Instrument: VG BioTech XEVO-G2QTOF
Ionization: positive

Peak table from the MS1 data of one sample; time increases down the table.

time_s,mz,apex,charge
230,235.174,1.1e2,-
230,533.259,2.1e2,-
230,934.288,2.0e2,-
230,129.091,1.4e2,-
230,183.103,1.4e2,-
230,918.260,1.3e2,-
231,167.106,1.3e2,-
231,533.235,1.1e2,-
231,371.206,2.5e2,-
231,572.290,1.8e2,-
231,932.250,1.7e2,-
231,284.134,1.7e2,-
231,645.186,1.6e2,-
231,369.121,1.5e2,-
231,141.956,1.4e2,-
231,182.985,2.1e2,-
231,446.182,2.0e2,-
231,142.124,1.9e2,-
233,649.241,2.5e2,-
233,517.129,2.4e2,1
233,123.080,2.3e2,-
233,918.243,1.1e2,-
233,573.270,1.9e2,-
233,148.061,1.8e2,-
233,171.997,1.4e2,-
233,425.148,1.3e2,-
233,130.050,1.3e2,-
233,149.932,1.1e2,-
234,533.128,2.1e2,-
234,449.116,1.5e2,-
234,432.265,1.5e2,-
234,460.184,1.4e2,-
234,199.989,1.3e2,-
234,494.144,1.2e2,-
234,632.216,1.7e2,-
235,147.931,1.3e2,-
235,343.077,1.3e2,-
235,343.090,1.0e2,-
235,325.053,1.8e2,-
235,141.091,1.6e2,-
235,519.021,1.1e2,-
236,628.176,2.4e2,-
236,363.145,1.9e2,-
236,476.185,1.9e2,-
236,563.155,1.7e2,-
236,649.108,1.2e2,-
236,391.147,1.1e2,-
237,304.050,2.6e2,-
237,370.245,2.4e2,-
237,163.133,1.9e2,-
237,137.092,1.2e2,-
237,628.162,1.2e2,-
237,133.100,3.4e2,-
237,371.201,2.4e2,-
238,363.133,1.5e2,-
238,128.947,2.2e2,-
238,142.125,1.2e2,-
238,102.034,1.3e2,-
238,834.283,2.1e2,-
238,202.952,1.8e2,-
238,315.140,1.5e2,-
239,171.992,2.3e2,-
239,253.140,1.1e2,-
239,128.950,3.2e2,-
239,89.506,1.8e2,-
239,199.987,1.7e2,-
239,511.104,1.3e2,-
239,207.135,2.4e2,-
239,419.160,1.5e2,-
239,141.955,1.3e2,-
239,489.170,1.3e2,-
239,154.990,2.2e2,-
239,225.147,1.6e2,-
239,141.962,1.4e2,-
239,387.195,1.3e2,-
239,650.230,1.5e2,-
239,511.089,1.2e2,-
240,169.977,2.8e2,-
240,184.989,1.6e2,-
240,147.930,1.5e2,-
240,164.070,1.2e2,-
240,112.017,1.9e2,-
240,533.115,1.4e2,-
240,177.054,1.2e2,-
240,355.104,2.5e2,-
240,183.101,2.0e2,-
240,171.995,1.9e2,-
240,251.178,1.7e2,-
240,535.148,1.4e2,-
240,135.078,1.2e2,-
240,343.083,3.4e2,-
240,837.319,3.1e2,-
240,209.148,2.1e2,-
240,371.207,1.7e2,-
240,128.955,1.3e2,-
241,345.156,2.0e2,-
241,341.067,1.1e2,-
241,582.164,2.6e2,-
241,199.984,1.7e2,-
241,184.986,1.1e2,-
